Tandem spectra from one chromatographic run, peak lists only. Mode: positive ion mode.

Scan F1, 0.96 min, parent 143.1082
143.109  100%
125.094  46%
84.044  31%
97.069  22%
107.082  16%
83.021  14%
141.066  6%

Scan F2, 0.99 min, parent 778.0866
693.994  100%
778.083  55%
736.038  33%
449.946  25%
429.954  24%
541.966  21%
695.003  20%
317.987  20%
421.065  16%
561.962  15%
235.982  15%
277.928  13%
233.987  10%
337.948  10%
474.282  10%
563.963  9%
157.043  9%
644.048  9%
646.034  8%
596.015  7%
737.047  7%
521.094  7%
434.950  6%
542.959  6%
588.771  6%
370.901  6%
437.940  6%
671.878  5%

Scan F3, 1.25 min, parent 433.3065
248.011  100%
165.976  94%
214.004  93%
267.084  85%
151.042  77%
164.983  77%
230.002  75%
283.080  75%
217.008  74%
178.999  72%
249.086  72%
281.103  72%
197.010  68%
297.097  58%
183.099  57%
374.242  52%
346.179  51%
301.096  49%
228.997  48%
214.978  36%
406.840  35%
240.800  28%
150.126  26%
215.838  26%
300.191  26%
312.118  26%
402.814  26%

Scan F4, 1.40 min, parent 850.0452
807.999  100%
850.048  63%
808.994  13%
675.991  8%
563.960  5%
319.931  5%
809.988  4%
695.978  4%
227.927  3%
583.960  3%
451.952  3%
655.962  3%
320.922  3%

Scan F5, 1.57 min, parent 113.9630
113.965  100%
99.066  25%

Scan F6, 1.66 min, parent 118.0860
118.088  100%
87.040  13%

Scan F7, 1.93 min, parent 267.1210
267.121  100%
244.907  26%
95.081  25%
248.061  24%
239.954  23%
98.984  22%
110.116  9%
145.164  9%
195.975  9%

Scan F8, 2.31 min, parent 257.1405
137.062  100%
239.228  65%
184.103  62%
207.027  59%
240.180  59%
211.060  55%
101.058  54%
231.018  49%
133.060  46%
221.115  43%
103.075  42%
117.088  42%
156.088  38%
119.082  37%
195.096  24%
210.797  21%
231.056  20%
102.112  17%
146.125  17%
211.878  17%
234.971  17%

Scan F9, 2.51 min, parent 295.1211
133.049  100%
115.036  78%
208.985  62%
161.044  57%
277.111  48%
293.146  47%
149.136  44%
125.026  43%
145.064  42%
173.120  40%
251.090  38%
97.027  37%
212.067  37%
215.111  37%
199.051  36%
231.084  35%
206.081  31%
150.059  30%
209.079  30%
223.045  30%
225.085  24%
279.264  22%
236.081  22%
237.095  22%
293.113  21%
90.015  12%
119.880  12%
188.822  12%

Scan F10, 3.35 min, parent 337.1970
335.182  100%
337.197  99%
335.136  18%
177.056  16%
258.060  16%
254.187  13%
229.118  12%
321.258  11%
265.144  11%
215.049  10%
216.865  10%
216.102  10%
283.166  9%
99.044  8%
255.044  8%
303.201  8%
277.107  7%
252.968  6%
103.073  3%
185.197  3%

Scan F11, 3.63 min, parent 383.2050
383.204  100%
381.196  22%
251.128  20%
273.029  12%
183.102  11%
175.107  10%
123.043  10%
172.060  9%
225.103  9%
349.203  9%
305.174  9%
287.068  9%
237.162  8%
335.095  8%
111.037  8%
281.139  8%
163.113  7%
195.105  7%
139.076  7%
211.136  7%
260.122  7%
168.111  7%
256.164  7%
269.109  7%
331.204  6%
166.083  6%
307.098  6%
358.174  6%

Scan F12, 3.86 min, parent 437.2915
437.287  100%
435.233  20%
435.266  17%
149.097  9%
379.210  9%
400.209  8%
435.189  8%
210.089  7%
280.132  7%
337.165  7%
419.263  7%
265.145  7%
161.058  6%
317.047  6%
213.003  5%
369.194  5%
321.081  5%
168.073  5%
249.066  5%
321.131  5%
361.177  5%
393.225  5%
211.123  4%
336.181  4%
166.095  4%
417.224  4%
283.102  4%
349.101  4%

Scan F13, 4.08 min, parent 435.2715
435.272  100%
433.256  18%
433.296  10%
261.109  8%
249.113  7%
433.217  6%
245.152  6%
224.057  6%
319.146  6%
284.093  6%
301.109  5%
293.171  5%
183.099  5%
213.008  5%
419.307  5%
419.250  4%
99.044  4%
215.074  4%
226.003  4%
97.103  4%
275.130  4%
418.317  4%
227.116  4%
400.255  4%
198.011  4%
221.111  4%
418.258  4%
241.157  4%

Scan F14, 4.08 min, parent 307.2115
171.016  100%
284.055  91%
239.114  58%
223.117  46%
302.063  43%
263.081  35%
174.951  33%
249.154  31%
235.144  31%
217.055  30%
240.070  30%
286.057  28%
107.081  26%
255.177  26%
266.046  24%
233.145  23%
303.062  23%
240.116  22%
267.081  20%
231.964  19%
189.118  18%
291.191  17%
305.151  16%
226.080  14%
260.161  14%
247.074  12%
271.768  9%

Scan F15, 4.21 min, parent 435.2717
435.270  100%
433.258  14%
417.260  7%
433.304  6%
239.170  5%
159.121  5%
347.219  4%
379.201  4%
236.097  4%
357.216  4%
349.214  4%
335.185  4%
123.041  4%
210.990  4%
205.083  4%
219.072  4%
417.149  4%
248.082  3%
295.144  3%
201.048  3%
289.185  3%
183.088  3%
211.029  3%
165.060  3%
208.066  3%
243.122  3%
189.057  3%
274.158  3%

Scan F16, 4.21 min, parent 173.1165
173.115  100%
121.104  21%
131.935  19%
109.105  18%
109.088  14%
126.968  13%
155.975  10%

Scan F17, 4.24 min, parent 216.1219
199.136  100%
173.127  34%
181.084  23%
169.909  8%

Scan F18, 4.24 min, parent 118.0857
118.088  100%
76.038  9%
100.856  3%

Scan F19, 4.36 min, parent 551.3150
549.293  100%
551.314  59%
549.340  38%
115.961  32%
123.047  24%
317.189  24%
205.125  22%
251.117  20%
109.067  18%
273.152  18%
335.188  17%
405.199  17%
522.322  17%
133.962  16%
281.162  15%
366.242  15%
183.097  15%
549.383  14%
165.093  14%
333.160  14%
526.992  14%
122.109  14%
309.120  14%
245.081  13%
164.120  13%
387.181  13%
305.166  13%
454.935  13%

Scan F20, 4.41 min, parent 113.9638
113.963  100%
108.960  33%

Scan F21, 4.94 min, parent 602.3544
602.350  100%
170.116  52%
137.058  43%
163.091  37%
227.138  36%
586.379  36%
335.184  34%
400.156  33%
587.329  32%
91.095  31%
465.019  31%
369.213  29%
219.144  29%
471.234  29%
584.338  28%
145.098  28%
459.225  26%
142.096  25%
291.163  25%
262.163  24%
389.222  24%
247.163  23%
449.189  23%
545.342  23%
517.315  23%
247.082  22%
585.323  22%
501.300  22%

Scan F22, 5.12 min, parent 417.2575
417.258  100%
260.171  30%
240.171  29%
299.173  26%
389.866  25%
207.106  24%
242.090  24%
340.828  23%
351.178  23%
123.080  23%
165.123  23%
217.076  23%
263.087  22%
361.195  21%
415.217  21%
355.126  21%
362.211  20%
415.248  20%
397.129  19%
343.238  18%
323.257  18%
399.255  16%
319.176  15%
359.220  15%
201.146  15%
215.127  15%
217.193  15%
172.990  14%

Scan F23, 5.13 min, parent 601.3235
413.212  100%
227.124  97%
583.320  84%
397.216  79%
395.194  61%
584.323  52%
183.102  49%
165.092  46%
189.114  45%
415.237  43%
599.332  40%
170.086  39%
185.081  36%
187.095  36%
123.036  35%
563.332  35%
192.100  32%
599.372  31%
153.087  30%
196.073  30%
548.410  30%
444.228  29%
598.335  29%
97.103  29%
135.086  29%
465.231  29%
563.379  28%
267.089  28%

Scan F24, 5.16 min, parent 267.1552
93.069  100%
246.072  84%
97.099  74%
101.060  71%
135.055  71%
193.117  71%
265.135  60%
248.167  58%
173.082  53%
243.980  47%
151.838  25%
163.838  25%

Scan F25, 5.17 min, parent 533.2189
531.283  100%
208.079  56%
530.370  40%
125.094  39%
235.132  38%
349.151  38%
195.095  37%
89.024  34%
389.187  34%
333.200  33%
239.033  33%
159.120  32%
239.153  32%
123.078  32%
401.240  31%
155.108  30%
177.089  28%
186.117  28%
308.131  28%
415.020  28%
319.094  28%
313.097  27%
417.272  27%
379.242  27%
161.060  26%
189.089  26%
210.160  26%
329.212  26%

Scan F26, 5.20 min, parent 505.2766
503.340  100%
505.276  94%
317.168  34%
503.262  22%
318.183  18%
469.281  17%
397.245  16%
201.163  16%
237.152  16%
111.085  15%
336.275  15%
367.240  14%
349.208  14%
460.292  14%
205.973  13%
333.174  13%
385.182  13%
440.318  13%
295.153  13%
310.286  13%
471.386  12%
474.255  12%
271.093  12%
472.326  12%
243.143  12%
347.176  12%
405.101  12%
332.182  11%

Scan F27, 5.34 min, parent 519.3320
519.330  100%
517.313  61%
383.268  14%
502.252  13%
265.144  13%
517.258  13%
279.130  12%
143.114  11%
233.089  11%
306.167  11%
235.064  10%
251.127  10%
334.112  10%
495.090  10%
501.316  9%
189.160  9%
123.038  9%
235.149  9%
499.342  9%
351.180  9%
247.067  9%
171.065  9%
173.126  9%
361.231  9%
231.136  8%
107.093  8%
181.124  8%
217.144  8%

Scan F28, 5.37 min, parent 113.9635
113.962  100%
108.961  69%

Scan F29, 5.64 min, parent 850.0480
808.003  100%
850.054  46%
675.981  25%
809.008  16%
299.943  6%
279.199  6%
533.306  6%
411.947  5%
461.017  5%
327.990  5%
563.957  5%
810.001  5%
319.940  5%
171.102  5%
249.150  5%
235.983  5%
797.505  5%
721.354  4%
247.936  4%
339.962  4%
523.955  4%
271.127  4%
368.170  4%
333.195  4%
237.942  4%
209.158  4%
830.623  4%
227.930  4%

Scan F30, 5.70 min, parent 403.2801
403.284  100%
401.271  11%
193.087  7%
167.060  6%
195.020  6%
177.168  6%
260.159  5%
262.129  5%
241.039  5%
301.182  5%
385.294  5%
195.108  5%
277.211  5%
137.130  5%
247.177  5%
197.079  4%
233.142  3%
337.253  3%
344.197  3%
385.186  3%
258.111  3%
135.114  3%
243.169  2%
313.219  2%
293.107  2%
271.118  2%
130.844  2%
131.959  2%

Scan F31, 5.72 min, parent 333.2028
333.200  100%
149.060  18%
230.996  13%
331.209  12%
286.211  11%
176.080  10%
109.097  10%
279.229  10%
331.263  10%
331.297  9%
197.077  9%
203.997  7%
253.008  7%
215.063  5%
291.994  5%
201.154  5%
254.071  3%
306.148  3%

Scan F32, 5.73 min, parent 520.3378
184.076  100%
517.400  98%
518.384  94%
520.331  93%
145.094  50%
363.086  40%
505.327  39%
518.310  38%
502.312  37%
193.051  35%
251.133  30%
265.136  30%
279.116  30%
371.220  30%
333.145  29%
109.098  28%
195.134  28%
228.137  28%
285.045  26%
258.104  26%
132.045  25%
363.171  25%
361.208  25%
247.131  24%
264.137  24%
325.686  24%
437.187  24%
183.097  23%

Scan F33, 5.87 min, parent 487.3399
487.335  100%
291.162  26%
293.213  23%
371.257  23%
467.334  23%
93.068  23%
205.131  22%
429.292  21%
439.106  20%
247.173  20%
189.136  19%
251.178  18%
441.239  18%
231.173  18%
452.211  18%
311.237  17%
485.323  17%
294.131  17%
230.166  16%
302.159  16%
328.190  16%
447.290  16%
329.203  15%
321.167  15%
123.068  15%
195.116  15%
209.113  15%
261.094  14%

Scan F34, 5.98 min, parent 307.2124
307.213  100%
171.012  76%
239.115  55%
152.999  31%
163.067  31%
305.233  22%
201.088  22%
211.173  21%
179.106  20%
197.012  18%
287.202  18%
266.020  17%
283.029  17%
161.136  17%
249.107  14%
249.147  13%
126.883  7%
234.801  6%
261.042  6%

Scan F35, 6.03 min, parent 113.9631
113.963  100%
90.948  99%

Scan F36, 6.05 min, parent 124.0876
124.086  100%
105.933  16%
105.953  13%

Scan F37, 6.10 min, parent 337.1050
337.109  100%
335.216  42%
197.135  17%
139.070  17%
158.073  15%
335.267  14%
300.148  12%
300.255  12%
203.184  11%
154.076  10%
317.198  10%
335.148  9%
335.176  7%
279.152  7%
273.258  7%
135.837  4%
172.090  4%
298.957  4%
156.026  4%
192.065  4%
314.191  4%

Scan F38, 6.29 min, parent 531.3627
529.351  100%
121.065  68%
471.335  38%
415.285  33%
413.264  33%
210.118  27%
529.277  27%
125.092  26%
219.137  24%
191.106  24%
389.223  23%
512.393  23%
528.318  21%
171.107  21%
177.117  21%
281.160  21%
341.046  21%
344.268  20%
429.151  20%
109.068  19%
290.001  19%
335.292  19%
488.299  19%
187.131  19%
146.067  18%
245.164  18%
297.177  18%
131.082  18%

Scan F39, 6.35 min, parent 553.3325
553.334  100%
133.085  16%
393.216  10%
227.130  10%
551.325  8%
291.197  7%
539.436  6%
250.163  6%
409.209  6%
334.244  6%
211.093  5%
206.086  5%
227.171  5%
210.082  5%
137.063  5%
369.228  5%
201.125  5%
165.088  5%
265.165  5%
417.254  5%
301.164  5%
371.240  4%
175.110  4%
177.110  4%
215.035  4%
477.293  4%
189.109  4%
519.217  4%

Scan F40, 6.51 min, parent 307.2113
307.214  100%
223.120  40%
171.014  35%
239.111  27%
137.028  23%
153.005  23%
305.191  20%
302.070  18%
291.152  18%
296.911  16%
239.055  15%
211.005  15%
264.186  15%
271.095  13%
121.012  9%
188.995  6%
226.014  6%
238.062  6%
283.061  5%

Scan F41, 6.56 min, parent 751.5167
751.517  100%
749.451  13%
747.455  4%
748.468  3%
227.124  3%
197.096  2%
289.190  2%
748.554  2%
166.132  2%
193.117  2%
167.104  2%
254.174  2%
381.308  2%
319.143  2%
356.181  2%
454.328  2%
711.967  2%
532.350  2%
333.154  2%
521.211  2%
635.289  2%
186.110  2%
337.242  2%
435.319  2%
359.222  2%
448.278  2%
533.291  2%
284.149  2%

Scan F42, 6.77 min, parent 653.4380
653.438  100%
651.409  10%
493.317  4%
197.136  3%
151.110  3%
275.192  3%
184.074  3%
355.279  3%
405.304  3%
99.047  3%
463.312  3%
227.128  3%
111.079  3%
334.174  3%
465.319  2%
495.325  2%
239.163  2%
237.115  2%
637.397  2%
253.155  2%
435.326  2%
209.154  2%
650.409  2%
387.199  2%
349.150  2%
295.202  2%
153.092  2%
253.135  2%

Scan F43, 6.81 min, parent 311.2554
293.253  100%
275.268  69%
309.272  68%
228.980  65%
309.179  61%
178.056  58%
213.180  58%
223.131  54%
270.055  54%
259.231  53%
171.000  45%
165.958  20%
93.012  19%
137.905  19%
308.703  19%

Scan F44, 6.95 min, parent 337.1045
337.103  100%
217.036  16%
335.175  15%
241.178  13%
335.252  12%
247.236  11%
303.267  10%
294.187  10%
313.149  9%
279.126  9%
293.118  7%
315.150  7%
317.243  6%
128.976  4%
211.158  4%
239.035  4%
319.258  4%
284.044  3%
284.148  3%

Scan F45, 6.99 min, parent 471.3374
453.349  100%
469.295  80%
455.355  68%
119.091  65%
173.126  64%
229.053  60%
469.251  59%
149.137  54%
359.190  51%
339.344  49%
361.130  44%
313.133  42%
297.231  41%
392.318  41%
453.387  41%
451.215  40%
108.088  38%
455.311  38%
273.138  37%
283.059  37%
317.205  37%
451.332  37%
211.126  36%
313.203  36%
178.171  35%
395.246  35%
271.099  31%
311.236  30%

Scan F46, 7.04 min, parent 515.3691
515.362  100%
513.349  76%
513.286  23%
141.092  20%
99.044  17%
99.078  15%
398.260  13%
225.111  13%
269.138  12%
184.076  11%
189.105  11%
471.259  11%
97.097  10%
192.186  10%
307.187  10%
317.181  10%
205.189  10%
349.171  10%
355.277  10%
249.115  9%
305.037  9%
381.128  9%
428.387  9%
465.354  9%
191.072  9%
217.047  9%
220.101  9%
219.124  8%

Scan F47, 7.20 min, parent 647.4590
645.398  100%
645.432  89%
439.348  79%
223.139  65%
121.066  63%
177.163  55%
611.435  54%
165.052  54%
136.122  50%
402.313  49%
411.334  49%
382.217  48%
175.074  47%
364.254  47%
162.138  46%
243.177  46%
459.385  46%
285.148  46%
161.093  45%
416.306  45%
173.094  44%
306.179  44%
365.226  44%
373.202  44%
645.345  44%
440.318  44%
179.140  43%
275.206  43%

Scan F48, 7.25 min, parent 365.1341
365.138  100%
169.088  21%
225.097  21%
125.020  21%
137.061  20%
164.109  20%
308.226  17%
135.115  16%
287.233  16%
239.169  16%
363.238  16%
255.212  13%
319.086  13%
325.765  13%
179.069  12%
352.063  12%
221.017  12%
305.242  12%
319.149  11%
167.028  10%
258.007  10%
349.290  9%
189.160  8%
237.105  8%
238.111  7%
99.111  4%
299.684  4%
307.365  4%

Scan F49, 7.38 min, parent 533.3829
531.362  100%
533.381  83%
530.350  36%
233.113  29%
319.228  18%
235.130  17%
323.180  13%
325.279  13%
169.118  12%
360.223  12%
190.097  12%
288.205  11%
219.138  11%
235.084  11%
321.235  11%
309.210  10%
438.280  10%
173.076  10%
189.098  10%
177.088  10%
212.133  10%
224.998  10%
251.123  9%
314.229  9%
513.377  9%
437.159  9%
113.094  9%
165.095  9%

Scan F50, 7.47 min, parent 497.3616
497.357  100%
195.135  30%
481.345  24%
245.132  24%
494.354  24%
495.332  24%
311.260  22%
109.102  20%
181.122  20%
240.131  19%
235.164  19%
141.060  19%
362.847  18%
465.338  18%
319.152  17%
167.145  17%
310.035  17%
441.200  17%
137.118  16%
101.062  15%
225.102  15%
357.304  15%
419.311  15%
231.137  15%
221.081  15%
221.122  15%
397.346  15%
458.317  15%

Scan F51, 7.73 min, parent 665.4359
665.441  100%
663.486  36%
367.257  8%
431.329  8%
96.055  7%
325.271  7%
93.073  7%
193.076  7%
359.137  7%
663.442  7%
313.272  6%
171.124  6%
323.240  6%
662.462  6%
293.179  6%
84.078  6%
141.090  6%
188.119  6%
481.387  6%
293.248  6%
265.217  6%
626.322  5%
237.109  5%
263.151  5%
205.085  5%
421.368  5%
471.369  5%
339.143  5%

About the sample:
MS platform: maXis
Study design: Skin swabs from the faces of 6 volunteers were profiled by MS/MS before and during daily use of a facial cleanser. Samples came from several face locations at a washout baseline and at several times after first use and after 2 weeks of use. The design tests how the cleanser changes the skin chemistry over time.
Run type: blank
Project: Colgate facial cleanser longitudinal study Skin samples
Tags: Facial cleanser, skin, temporal
